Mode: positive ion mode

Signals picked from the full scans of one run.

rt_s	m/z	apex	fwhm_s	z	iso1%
223	147.045	3.0e1	2	-	-
223	139.024	7.2e0	8	-	-
223	401.165	4.5e1	3	-	-
225	112.016	1.1e1	11	-	-
226	128.949	3.6e1	5	-	-
226	158.001	3.2e1	17	-	-
226	112.954	9.1e0	5	-	-
226	130.010	1.4e1	11	-	-
226	143.961	8.9e0	6	-	-
227	409.186	2.5e1	7	-	-
227	743.198	2.6e1	3	-	-
227	102.091	1.3e1	3	-	-
228	406.168	5.3e1	6	-	-
228	111.018	2.5e1	9	-	-
228	102.014	1.4e1	9	-	-
228	155.005	9.9e0	3	-	-
228	433.113	9.1e0	4	-	-
228	156.964	8.1e0	5	-	-
229	293.116	3.9e1	4	-	-
229	680.051	3.5e1	5	-	-
229	603.131	3.3e1	3	-	-
229	1214.195	3.3e1	5	-	-
229	141.962	4.7e1	6	-	-
229	1215.215	3.4e1	6	-	-
229	607.595	2.4e1	6	-	-
229	619.102	1.7e1	4	-	-
230	579.134	5.3e1	7	-	-
230	680.064	3.1e1	7	-	-
230	177.055	2.3e1	3	-	-
230	110.015	1.0e1	6	-	-
230	676.089	7.1e0	7	-	-
231	128.952	4.7e1	30	-	-
231	143.965	1.0e1	3	-	-
231	141.089	8.1e0	4	-	-
231	613.607	8.1e0	4	-	-
231	100.507	7.1e0	2	-	-
232	634.056	5.1e1	3	-	-
232	635.070	4.0e1	4	-	-
232	338.550	2.7e1	3	-	-
232	608.598	2.3e1	2	-	-
232	924.603	8.1e0	3	-	-
233	1161.299	4.8e1	5	1	74
233	440.114	2.3e1	4	-	-
233	615.116	1.0e1	4	-	-
233	310.042	7.1e0	3	-	-
233	1182.182	1.1e1	3	-	-
234	600.091	1.9e1	4	-	-
234	1199.200	1.0e1	3	-	-
234	145.930	1.5e1	5	-	-
234	114.976	8.1e0	3	-	-
235	385.128	4.1e1	3	-	-
235	130.009	8.1e0	4	-	-
236	1276.197	3.0e1	3	-	-
236	649.116	2.3e1	4	-	-
236	662.049	1.2e1	3	-	-
236	1246.264	1.2e1	3	-	-
236	544.029	7.1e0	4	-	-
237	334.046	1.2e1	4	-	-
237	556.582	7.1e0	3	-	-
239	757.206	5.2e1	3	1	33
239	640.265	3.5e1	4	2	46
239	141.959	4.1e1	47	-	-
239	156.966	6.1e0	5	-	-
240	635.306	1.6e1	4	-	-
240	171.997	7.1e0	6	-	-
242	110.017	1.2e1	6	-	-
242	159.969	1.2e1	6	-	-
242	114.969	1.6e1	3	-	-
242	227.162	7.1e0	4	-	-
243	130.968	4.0e1	9	-	-
243	653.793	2.0e1	3	-	-
243	660.796	9.1e0	4	-	-
243	561.043	2.1e1	4	-	-
243	115.968	1.7e1	5	-	-
243	130.010	1.2e1	6	-	-
244	587.136	2.7e1	2	-	-
244	112.014	1.5e1	18	-	-
244	111.979	1.2e1	5	-	-
245	728.209	2.6e1	3	-	-
245	433.118	2.5e1	5	-	-
246	701.083	4.2e1	3	-	-
246	293.061	3.3e1	3	-	-
246	409.049	8.9e0	2	-	-
246	431.236	8.1e0	3	-	-
247	422.069	2.5e1	3	-	-
247	322.176	2.5e1	3	-	-
247	471.079	1.0e1	4	-	-
247	337.040	7.1e0	2	-	-
248	481.094	2.0e1	4	-	-
248	171.988	6.1e0	3	-	-
248	431.094	5.6e1	2	-	-
249	159.959	6.1e0	8	-	-
249	126.960	1.1e1	3	-	-
250	773.193	3.9e1	3	-	-
250	610.263	3.9e1	5	-	-
250	620.065	2.2e1	4	-	-
250	774.178	1.8e1	3	-	-
250	141.055	1.6e1	4	-	-
250	592.612	2.7e1	2	2	110
250	1184.246	2.7e1	3	-	-
250	642.271	1.2e1	4	-	-
250	331.059	1.0e1	4	-	-
250	589.270	8.1e0	5	-	-
251	618.057	5.4e1	3	-	-
251	587.123	4.2e1	5	-	-
251	664.062	4.1e1	4	-	-
251	330.549	2.6e1	3	-	-
251	603.104	2.4e1	4	-	-
251	589.102	1.2e1	3	-	-
251	1183.209	5.0e1	4	-	-
251	331.550	1.3e1	4	-	-
251	604.077	1.0e1	4	-	-
252	659.087	1.7e1	5	-	-
252	102.086	9.1e0	4	-	-
252	110.018	1.3e1	11	-	-
252	155.006	8.7e0	3	-	-
253	159.100	1.8e1	4	-	-
253	111.980	1.5e1	7	-	-
253	169.976	8.1e0	4	-	-
254	156.966	9.1e0	5	-	-
254	158.003	2.5e1	6	-	-
255	182.967	9.1e0	4	-	-
255	114.969	1.2e1	5	-	-
256	115.967	1.3e1	7	-	-
256	100.511	7.1e0	6	-	-
256	169.981	1.3e1	4	-	-
256	154.991	8.2e0	4	-	-
256	369.119	8.1e0	4	-	-
256	191.068	7.1e0	4	-	-
257	102.025	9.0e0	5	-	-
257	563.215	1.8e1	2	-	-
258	651.069	4.7e1	4	1	28
258	633.120	3.5e1	4	-	-
258	143.962	8.1e0	11	-	-
258	650.079	4.9e1	3	-	-
258	619.121	3.3e1	4	-	-
258	946.164	1.3e1	3	-	-
259	110.017	1.0e1	3	-	-
259	130.008	1.8e1	9	-	-
260	577.152	2.0e1	7	-	-
260	115.963	1.4e1	7	-	-
261	111.980	1.7e1	4	-	-
261	209.083	1.2e1	5	-	-
261	182.990	9.1e0	3	-	-
261	130.002	1.1e1	3	-	-
262	141.962	3.7e1	6	-	-
262	186.958	2.8e1	18	-	-
262	112.015	1.2e1	4	-	-
262	128.952	5.6e1	24	-	-
263	536.225	3.0e1	6	-	-
263	339.068	2.5e1	2	-	-
263	111.985	1.4e1	3	-	-
264	779.175	2.7e1	2	-	-
264	102.013	1.4e1	12	-	-
264	811.108	5.2e1	2	-	-
264	147.046	2.6e1	3	-	-
265	115.962	9.1e0	3	-	-
265	786.208	3.8e1	5	-	-
265	835.168	1.1e1	4	-	-
265	869.106	7.1e0	3	-	-
266	1411.361	4.3e1	2	-	-
266	785.186	3.8e1	3	-	-
266	820.193	3.4e1	3	-	-
266	1464.280	3.1e1	3	-	-
266	1466.272	2.0e1	2	-	-
266	801.179	5.6e1	3	-	-
266	841.129	5.5e1	5	1	48
266	623.126	3.3e1	3	-	-
266	627.725	2.2e1	4	-	-
266	421.066	2.1e1	4	-	-
266	825.117	1.3e1	4	-	-
266	302.203	1.0e1	4	-	-
267	219.099	3.1e1	3	-	-
268	804.086	2.1e1	4	-	-
268	117.950	7.6e0	4	-	-
269	158.004	3.2e1	11	-	-
269	736.741	2.0e1	3	3	130
269	102.094	7.1e0	5	-	-
270	565.144	2.1e1	3	-	-
270	819.187	8.3e0	2	-	-
270	484.241	1.5e1	4	-	-
270	461.185	7.3e0	3	-	-
271	186.957	3.2e1	5	-	-
271	801.221	5.1e1	3	-	-
272	141.960	4.2e1	8	-	-
272	115.967	1.7e1	4	-	-
273	579.160	4.3e1	5	-	-
273	332.221	3.2e1	4	-	-
273	699.157	1.4e1	3	-	-
273	143.039	7.1e0	4	-	-
273	258.881	6.1e0	4	-	-
274	130.010	1.4e1	5	-	-
274	102.094	1.2e1	4	-	-
274	169.969	7.8e0	3	-	-
275	149.953	7.0e0	3	-	-
276	758.192	2.9e1	3	-	-
276	110.019	1.5e1	7	-	-
276	100.507	1.2e1	5	-	-
277	143.955	8.0e0	8	-	-
277	611.161	1.8e1	6	-	-
